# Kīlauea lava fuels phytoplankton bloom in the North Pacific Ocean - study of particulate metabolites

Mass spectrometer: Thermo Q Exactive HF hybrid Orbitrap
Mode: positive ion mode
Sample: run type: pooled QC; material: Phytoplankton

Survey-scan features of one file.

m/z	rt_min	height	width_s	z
136.0871	0.51	6.8e5	2	-
110.0717	0.51	6.6e5	2	-
101.0714	0.51	5.7e5	2	-
140.1182	0.51	5.0e5	2	-
125.0823	0.51	3.1e5	2	-
127.0868	0.51	2.3e5	2	-
98.0969	0.51	2.2e5	3	-
154.0975	0.51	2.2e5	2	-
100.0510	0.51	1.4e5	4	-
146.9613	0.53	3.5e5	3	-
165.9829	0.53	3.4e5	3	-
227.9828	0.53	3.0e5	3	-
339.0688	0.53	1.1e5	3	-
155.9906	0.53	8.3e4	3	-
102.1281	0.53	6.3e4	3	-
168.9402	0.53	5.2e4	2	-
209.9225	0.53	5.1e4	2	-
101.0601	0.54	5.6e5	5	-
231.1162	0.54	2.4e5	4	-
102.0554	0.54	9.4e4	4	-
182.1360	0.54	6.2e4	3	-
196.0169	0.54	5.7e4	3	-
122.0966	0.54	5.3e4	2	-
125.0234	0.54	5.2e4	4	-
114.0553	0.54	5.0e4	4	-
104.0265	0.54	3.9e4	2	-
120.0446	0.54	3.6e4	2	-
97.0653	0.55	4.6e5	5	-
119.0898	0.55	1.5e5	3	-
198.0105	0.55	1.3e5	3	-
195.1209	0.55	1.2e5	3	-
174.9946	0.55	1.2e5	3	-
122.0369	0.55	8.4e4	3	-
167.9819	0.55	7.9e4	3	-
98.9846	0.55	7.1e4	2	-
168.9607	0.55	6.8e4	2	-
249.9377	0.55	4.5e4	2	-
138.0550	0.55	3.7e4	2	-
113.0600	0.56	4.5e5	5	-
143.1067	0.56	4.2e5	3	-
